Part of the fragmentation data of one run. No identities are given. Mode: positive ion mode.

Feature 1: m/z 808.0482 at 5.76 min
peak_mz = 144.081, 160.949, 189.110, 428.248, 443.261, 509.727, 757.406, 790.441, 805.499, 806.392
I(rel) = 691, 691, 956, 897, 662, 647, 1000, 691, 662, 662

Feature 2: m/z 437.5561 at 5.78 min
peak_mz = 229.141, 241.182, 346.999, 348.160, 355.185, 403.764, 415.080, 417.243, 434.337, 435.316
I(rel) = 882, 921, 902, 824, 1000, 882, 941, 804, 902, 980

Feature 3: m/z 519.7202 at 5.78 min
peak_mz = 121.063, 124.997, 200.187, 206.859, 296.153, 298.864, 318.190, 353.107, 369.978, 517.299
I(rel) = 873, 873, 745, 745, 890, 836, 854, 709, 1000, 781

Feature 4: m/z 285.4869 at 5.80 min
peak_mz = 131.000, 163.150, 184.077, 222.906, 237.109, 245.001, 265.259, 268.217, 283.155, 283.272
I(rel) = 506, 543, 531, 617, 358, 605, 543, 420, 1000, 568

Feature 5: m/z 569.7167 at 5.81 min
peak_mz = 133.087, 133.103, 257.156, 295.992, 430.754, 437.191, 445.147, 549.307, 566.733, 567.341
I(rel) = 623, 667, 812, 609, 609, 652, 725, 696, 797, 1000

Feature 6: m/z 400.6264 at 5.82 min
peak_mz = 206.054, 253.130, 272.810, 277.818, 281.244, 287.161, 314.303, 317.128, 377.132, 393.190
I(rel) = 469, 583, 510, 448, 1000, 458, 521, 479, 500, 583

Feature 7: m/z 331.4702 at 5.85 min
peak_mz = 117.073, 125.131, 129.049, 212.985, 227.978, 271.201, 311.189, 313.274, 316.204, 329.209
I(rel) = 544, 456, 376, 416, 376, 1000, 337, 337, 376, 346

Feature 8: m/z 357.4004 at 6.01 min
peak_mz = 123.118, 137.041, 269.244, 277.215, 296.291, 315.055, 315.185, 328.249, 340.314, 355.326
I(rel) = 821, 768, 839, 839, 786, 786, 821, 821, 768, 1000

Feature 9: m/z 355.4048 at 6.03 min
peak_mz = 113.970, 160.100, 173.083, 226.215, 234.211, 273.182, 280.324, 293.312, 296.295, 305.766
I(rel) = 838, 703, 675, 797, 703, 730, 824, 878, 783, 1000

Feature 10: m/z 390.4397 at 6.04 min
peak_mz = 193.248, 243.173, 255.241, 259.901, 277.182, 284.141, 347.126, 349.136, 350.134, 368.143
I(rel) = 825, 825, 1000, 807, 772, 737, 790, 912, 807, 825

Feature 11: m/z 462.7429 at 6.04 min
peak_mz = 123.041, 131.951, 149.145, 227.180, 275.132, 397.137, 418.184, 443.240, 445.287, 456.669
I(rel) = 803, 750, 911, 732, 732, 911, 714, 1000, 839, 893

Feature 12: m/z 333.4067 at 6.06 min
peak_mz = 206.122, 216.223, 244.115, 253.118, 253.212, 253.254, 254.219, 280.131, 329.183, 331.164
I(rel) = 186, 195, 172, 195, 1000, 244, 222, 262, 181, 172

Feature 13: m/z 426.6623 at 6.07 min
peak_mz = 184.132, 206.880, 307.246, 310.197, 312.327, 338.035, 364.923, 367.138, 402.137, 405.155
I(rel) = 846, 1000, 788, 750, 731, 884, 884, 807, 750, 884

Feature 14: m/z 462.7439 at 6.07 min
peak_mz = 142.940, 188.103, 240.942, 312.337, 326.162, 379.159, 395.233, 395.335, 422.165, 443.341
I(rel) = 529, 442, 519, 1000, 423, 538, 596, 404, 481, 394

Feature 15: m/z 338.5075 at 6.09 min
peak_mz = 118.964, 151.112, 235.135, 239.241, 253.957, 270.976, 294.151, 296.292, 336.183, 336.212
I(rel) = 695, 681, 431, 528, 473, 417, 556, 1000, 333, 431

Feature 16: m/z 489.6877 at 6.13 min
peak_mz = 127.158, 133.097, 166.088, 227.126, 342.377, 349.288, 355.146, 427.323, 441.262, 462.196
I(rel) = 750, 804, 1000, 768, 732, 786, 732, 893, 839, 786

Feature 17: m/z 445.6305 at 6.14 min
peak_mz = 89.094, 135.009, 255.262, 296.785, 322.307, 328.357, 345.280, 393.171, 406.213, 443.188
I(rel) = 866, 1000, 1000, 1000, 750, 923, 788, 923, 788, 866

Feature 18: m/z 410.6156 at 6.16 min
peak_mz = 133.076, 227.783, 243.149, 256.210, 293.940, 304.133, 337.143, 356.110, 369.135, 401.196
I(rel) = 959, 755, 918, 816, 1000, 796, 959, 1000, 857, 1000

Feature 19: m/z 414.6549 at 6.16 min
peak_mz = 107.061, 206.995, 266.281, 295.268, 295.292, 310.307, 369.800, 371.167, 373.171, 412.322
I(rel) = 754, 842, 701, 1000, 930, 807, 684, 807, 737, 666

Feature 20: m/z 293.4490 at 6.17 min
peak_mz = 123.959, 127.996, 160.132, 162.952, 165.085, 170.042, 175.025, 222.227, 243.078, 255.002
I(rel) = 215, 177, 1000, 244, 191, 244, 129, 211, 163, 182

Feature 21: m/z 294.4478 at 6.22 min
peak_mz = 107.061, 156.035, 160.132, 162.135, 164.150, 176.030, 217.929, 219.209, 255.272, 272.016
I(rel) = 150, 179, 1000, 176, 179, 168, 150, 176, 220, 165

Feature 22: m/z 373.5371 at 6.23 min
peak_mz = 223.031, 225.190, 275.253, 276.259, 279.240, 297.236, 306.898, 308.056, 317.201, 334.144
I(rel) = 179, 191, 179, 199, 203, 1000, 179, 211, 183, 183

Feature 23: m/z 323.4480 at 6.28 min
peak_mz = 126.124, 195.123, 221.034, 253.214, 264.966, 265.212, 282.281, 285.273, 306.140, 321.241
I(rel) = 444, 185, 494, 531, 407, 481, 531, 592, 419, 1000

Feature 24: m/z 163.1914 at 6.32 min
peak_mz = 105.035, 133.987, 145.077, 146.081, 147.913, 159.095, 161.107
I(rel) = 318, 250, 303, 1000, 212, 280, 561

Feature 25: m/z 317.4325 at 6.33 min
peak_mz = 175.091, 200.013, 227.237, 254.976, 257.113, 273.956, 277.007, 278.957, 280.258, 315.225
I(rel) = 365, 283, 251, 251, 258, 233, 251, 195, 271, 1000

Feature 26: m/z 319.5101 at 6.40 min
peak_mz = 133.087, 196.913, 254.113, 263.248, 270.924, 303.232, 311.084, 317.209, 317.390
I(rel) = 852, 704, 871, 611, 1000, 1000, 796, 574, 389

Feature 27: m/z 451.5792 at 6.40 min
peak_mz = 133.081, 152.104, 227.200, 228.201, 289.201, 313.729, 315.002, 371.160, 434.870, 448.758
I(rel) = 318, 318, 434, 403, 489, 295, 326, 1000, 388, 334

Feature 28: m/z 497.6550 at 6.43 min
peak_mz = 205.001, 254.144, 325.260, 341.957, 375.997, 417.228, 420.237, 475.220, 489.253, 495.293
I(rel) = 544, 1000, 563, 476, 573, 670, 476, 495, 544, 534

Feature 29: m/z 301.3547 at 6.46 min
peak_mz = 175.852, 199.054, 229.220, 235.095, 243.195, 245.083, 245.145, 254.998, 258.252, 267.262
I(rel) = 149, 537, 388, 686, 612, 656, 627, 851, 567, 1000

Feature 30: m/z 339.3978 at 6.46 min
peak_mz = 142.918, 232.130, 273.106, 282.139, 284.077, 287.845, 297.137, 301.143, 324.319, 337.106
I(rel) = 1000, 891, 800, 800, 727, 727, 800, 782, 855, 746

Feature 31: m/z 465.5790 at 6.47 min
peak_mz = 150.015, 301.046, 354.912, 367.248, 368.182, 385.291, 386.295, 387.299, 426.185, 463.299
I(rel) = 197, 212, 182, 212, 193, 1000, 349, 219, 204, 309

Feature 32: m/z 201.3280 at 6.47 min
peak_mz = 77.945, 135.013, 137.972, 147.067, 148.000, 161.110, 169.086, 175.201, 176.983, 182.972
I(rel) = 882, 902, 862, 882, 1000, 823, 745, 725, 961, 706

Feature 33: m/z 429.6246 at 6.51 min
peak_mz = 108.092, 120.099, 309.280, 310.278, 324.328, 388.026, 399.248, 425.226, 427.389, 427.765
I(rel) = 262, 296, 837, 279, 1000, 250, 233, 262, 221, 395

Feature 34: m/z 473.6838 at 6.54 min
peak_mz = 133.084, 147.076, 168.101, 171.127, 189.159, 219.125, 227.935, 279.824, 450.261, 453.259
I(rel) = 1000, 482, 564, 491, 464, 518, 464, 591, 527, 473

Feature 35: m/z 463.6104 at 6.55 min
peak_mz = 171.026, 198.965, 232.126, 263.185, 286.991, 350.220, 399.295, 403.940, 444.689, 460.800
I(rel) = 794, 882, 677, 735, 1000, 706, 706, 691, 765, 824

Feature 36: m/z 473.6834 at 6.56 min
peak_mz = 199.082, 263.124, 264.006, 289.182, 409.888, 419.253, 441.760, 449.257, 453.233, 471.258
I(rel) = 1000, 844, 879, 810, 931, 844, 965, 896, 810, 879

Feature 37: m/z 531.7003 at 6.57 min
peak_mz = 133.086, 155.104, 177.110, 210.116, 283.170, 451.363, 452.364, 529.321, 529.820, 529.984
I(rel) = 235, 256, 273, 244, 727, 1000, 391, 336, 412, 248

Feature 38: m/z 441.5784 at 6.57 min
peak_mz = 107.083, 257.925, 309.187, 309.215, 333.091, 359.027, 371.171, 438.765, 439.142, 439.267
I(rel) = 642, 627, 865, 716, 686, 686, 731, 1000, 851, 672

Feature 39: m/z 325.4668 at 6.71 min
peak_mz = 84.973, 153.126, 184.206, 241.259, 267.271, 284.321, 285.281, 314.104, 315.223, 323.288
I(rel) = 650, 1000, 733, 650, 683, 650, 883, 733, 683, 916

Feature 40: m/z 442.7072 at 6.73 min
peak_mz = 177.109, 188.099, 227.143, 227.200, 285.136, 315.182, 351.199, 389.339, 424.299, 440.307
I(rel) = 901, 918, 787, 1000, 935, 820, 803, 803, 885, 803

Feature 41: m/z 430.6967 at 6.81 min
peak_mz = 309.279, 311.294, 312.296, 317.758, 340.221, 391.235, 397.747, 411.768, 428.334, 428.375
I(rel) = 90, 1000, 232, 68, 87, 63, 77, 66, 77, 63

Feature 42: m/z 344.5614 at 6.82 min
peak_mz = 93.033, 106.086, 106.114, 157.003, 163.071, 237.220, 240.232, 269.949, 283.263, 285.157
I(rel) = 698, 842, 684, 763, 592, 592, 698, 724, 1000, 605

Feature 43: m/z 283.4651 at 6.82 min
peak_mz = 109.100, 124.091, 135.112, 161.138, 164.152, 174.991, 181.962, 191.176, 209.002, 281.167
I(rel) = 1000, 939, 857, 694, 694, 898, 694, 735, 388, 694

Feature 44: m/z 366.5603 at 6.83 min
peak_mz = 123.081, 260.954, 265.972, 286.143, 289.264, 297.000, 301.204, 343.152, 362.115, 363.191
I(rel) = 1000, 765, 726, 588, 765, 824, 902, 726, 941, 471

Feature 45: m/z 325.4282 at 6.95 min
peak_mz = 135.111, 225.167, 233.935, 251.094, 265.260, 273.943, 285.274, 286.279, 323.241, 323.275
I(rel) = 520, 616, 562, 589, 575, 808, 1000, 575, 616, 739

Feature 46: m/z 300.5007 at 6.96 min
peak_mz = 125.134, 137.135, 157.119, 209.084, 239.232, 245.127, 247.309, 257.244, 282.267, 283.254
I(rel) = 893, 661, 661, 947, 643, 804, 607, 1000, 714, 911

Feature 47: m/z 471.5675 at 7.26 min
peak_mz = 165.813, 177.131, 254.137, 264.239, 325.087, 336.653, 339.238, 395.236, 400.223, 401.928
I(rel) = 724, 879, 1000, 845, 672, 724, 862, 879, 810, 776

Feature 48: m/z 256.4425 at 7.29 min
peak_mz = 118.079, 179.077, 182.953, 201.178, 254.175
I(rel) = 589, 844, 706, 745, 1000

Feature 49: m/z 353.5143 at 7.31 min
peak_mz = 97.103, 168.110, 212.199, 222.910, 254.254, 295.281, 314.160, 331.303, 338.339, 351.248
I(rel) = 148, 131, 131, 123, 194, 128, 126, 180, 1000, 137

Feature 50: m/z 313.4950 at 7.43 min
peak_mz = 105.084, 118.081, 119.080, 135.007, 135.041, 135.057, 157.024, 161.094, 177.050, 311.163
I(rel) = 200, 220, 240, 205, 285, 280, 225, 550, 255, 1000

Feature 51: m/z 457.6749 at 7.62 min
peak_mz = 225.107, 307.955, 319.716, 325.271, 329.245, 365.931, 370.371, 423.220, 423.745, 455.340
I(rel) = 642, 442, 421, 474, 421, 474, 442, 474, 432, 1000

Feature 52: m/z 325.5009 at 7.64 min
peak_mz = 78.964, 97.926, 125.132, 155.058, 238.919, 252.821, 264.238, 285.270, 285.294, 323.105
I(rel) = 582, 506, 595, 570, 519, 506, 481, 1000, 759, 481

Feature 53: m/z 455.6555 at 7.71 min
peak_mz = 155.101, 201.164, 202.116, 276.171, 309.309, 311.293, 419.767, 432.225, 453.315, 453.425
I(rel) = 675, 500, 712, 462, 412, 625, 762, 562, 1000, 438

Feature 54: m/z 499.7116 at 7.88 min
peak_mz = 129.990, 193.927, 227.956, 241.723, 301.207, 320.868, 362.993, 381.299, 401.075, 442.909
I(rel) = 745, 804, 922, 922, 608, 588, 862, 1000, 588, 823

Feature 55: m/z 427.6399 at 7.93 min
peak_mz = 180.111, 185.209, 221.058, 226.951, 309.001, 337.123, 367.701, 387.677, 420.207, 424.767
I(rel) = 672, 836, 705, 771, 754, 951, 1000, 803, 705, 951

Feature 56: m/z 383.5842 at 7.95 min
peak_mz = 256.300, 272.848, 277.312, 338.341, 339.355, 342.182, 353.877, 363.250, 378.870, 381.294
I(rel) = 240, 221, 221, 289, 255, 299, 235, 250, 275, 1000

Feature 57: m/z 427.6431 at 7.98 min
peak_mz = 171.118, 183.011, 226.960, 247.206, 312.870, 338.255, 343.187, 359.166, 409.371, 425.311
I(rel) = 736, 943, 698, 660, 736, 811, 773, 830, 905, 1000

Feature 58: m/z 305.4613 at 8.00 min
peak_mz = 232.077, 283.160, 303.098, 303.143
I(rel) = 773, 455, 1000, 955

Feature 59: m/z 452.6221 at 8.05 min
peak_mz = 98.058, 203.982, 294.894, 381.298, 408.207, 411.223, 415.316, 449.798, 449.828, 450.334
I(rel) = 383, 375, 342, 1000, 425, 342, 333, 375, 483, 350

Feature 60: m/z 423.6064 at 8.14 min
peak_mz = 125.137, 152.896, 188.093, 216.178, 219.216, 268.180, 270.979, 304.757, 322.831, 374.905
I(rel) = 714, 1000, 732, 767, 750, 839, 714, 786, 767, 804

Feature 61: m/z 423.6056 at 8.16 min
peak_mz = 136.008, 242.835, 322.242, 355.017, 367.282, 384.051, 384.110, 389.176, 404.269, 407.355
I(rel) = 621, 931, 1000, 621, 690, 810, 517, 655, 552, 552

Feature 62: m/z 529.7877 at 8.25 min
peak_mz = 243.153, 253.311, 270.974, 311.674, 346.898, 347.253, 368.169, 390.883, 417.250, 527.367
I(rel) = 1000, 705, 656, 656, 639, 754, 820, 672, 672, 885

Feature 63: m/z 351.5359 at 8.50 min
peak_mz = 160.135, 170.169, 215.140, 251.254, 313.205, 313.293, 327.817, 331.307, 349.185, 349.273
I(rel) = 319, 313, 368, 396, 306, 458, 333, 410, 1000, 542

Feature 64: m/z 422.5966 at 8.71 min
peak_mz = 153.022, 199.129, 258.225, 270.979, 296.183, 393.866, 420.157, 420.243, 420.275, 421.055
I(rel) = 818, 818, 709, 1000, 782, 709, 800, 891, 746, 727

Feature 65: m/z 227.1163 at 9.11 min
peak_mz = 90.979, 143.961, 156.076, 158.963, 170.080, 182.087, 183.093, 184.095, 186.125, 225.108
I(rel) = 551, 428, 367, 1000, 418, 398, 479, 479, 459, 449

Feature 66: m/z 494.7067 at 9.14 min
peak_mz = 158.967, 188.186, 193.881, 226.951, 270.974, 344.162, 362.930, 430.912, 492.137, 493.196
I(rel) = 447, 553, 500, 776, 776, 478, 1000, 798, 447, 564

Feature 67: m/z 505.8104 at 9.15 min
peak_mz = 117.092, 127.147, 141.162, 196.948, 197.226, 255.267, 256.271, 313.308, 333.181, 442.810
I(rel) = 457, 219, 371, 168, 298, 778, 273, 1000, 184, 184

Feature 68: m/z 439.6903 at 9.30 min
peak_mz = 271.068, 301.320, 342.981, 395.734, 402.656, 435.536, 436.217, 437.389, 437.452, 439.690
I(rel) = 278, 215, 211, 258, 230, 206, 206, 1000, 349, 225

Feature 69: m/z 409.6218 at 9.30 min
peak_mz = 116.922, 227.166, 271.066, 279.197, 281.970, 298.818, 344.254, 354.092, 371.300, 406.967
I(rel) = 857, 857, 796, 919, 755, 816, 836, 979, 1000, 816

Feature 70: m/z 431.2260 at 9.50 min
peak_mz = 143.031, 158.961, 184.887, 226.949, 227.966, 228.947, 252.868, 270.984, 362.729, 362.926
I(rel) = 88, 132, 76, 1000, 97, 82, 86, 103, 80, 101

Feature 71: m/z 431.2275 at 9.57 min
peak_mz = 158.963, 208.016, 226.951, 226.980, 227.954, 228.959, 294.937, 320.863, 362.928, 397.231
I(rel) = 137, 77, 1000, 75, 125, 98, 226, 75, 243, 75

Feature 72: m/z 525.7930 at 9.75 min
peak_mz = 128.065, 249.190, 321.897, 390.120, 424.782, 511.261, 522.592, 522.683, 523.356, 523.614
I(rel) = 911, 911, 679, 786, 804, 982, 804, 911, 732, 1000

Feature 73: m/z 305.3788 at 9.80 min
peak_mz = 107.968, 223.121, 293.051, 303.077, 303.106, 303.149
I(rel) = 661, 600, 1000, 431, 631, 507

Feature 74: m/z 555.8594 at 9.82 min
peak_mz = 294.934, 414.261, 535.580, 539.260, 552.360, 553.377, 553.432, 553.929, 554.132, 554.239
I(rel) = 567, 634, 634, 523, 800, 523, 1000, 889, 511, 523

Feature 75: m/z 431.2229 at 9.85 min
peak_mz = 115.840, 158.963, 184.144, 202.997, 226.951, 294.936, 320.860, 362.921, 429.228, 429.310
I(rel) = 150, 189, 105, 105, 1000, 161, 121, 203, 134, 224

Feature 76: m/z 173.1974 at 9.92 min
peak_mz = 107.981, 130.918, 135.008, 135.124, 158.104, 159.152, 160.107, 168.192, 171.063, 171.138
I(rel) = 864, 779, 1000, 288, 509, 542, 644, 678, 458, 966

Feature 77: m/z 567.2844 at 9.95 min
peak_mz = 158.961, 226.950, 294.937, 362.925, 363.924, 408.437, 430.913, 497.277, 526.350, 532.379
I(rel) = 190, 921, 387, 1000, 214, 157, 360, 135, 149, 138

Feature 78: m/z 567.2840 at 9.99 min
peak_mz = 158.962, 226.951, 254.982, 294.938, 362.926, 430.911, 431.916, 432.918, 498.901, 565.371
I(rel) = 276, 540, 116, 138, 296, 1000, 142, 126, 177, 148

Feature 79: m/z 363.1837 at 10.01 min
peak_mz = 158.963, 168.120, 226.949, 227.966, 280.005, 361.157
I(rel) = 1000, 152, 667, 72, 290, 304

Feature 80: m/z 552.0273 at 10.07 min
peak_mz = 158.969, 208.946, 285.206, 297.014, 527.941, 529.634, 531.421, 535.455, 539.986, 548.339
I(rel) = 925, 716, 657, 776, 731, 642, 776, 970, 1000, 806

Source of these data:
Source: Homo sapiens
Mass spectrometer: maXis
Extract: ethanol-water (1:1)
Material: skin swab
Method: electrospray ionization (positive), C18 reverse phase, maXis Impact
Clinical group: healthy
Project: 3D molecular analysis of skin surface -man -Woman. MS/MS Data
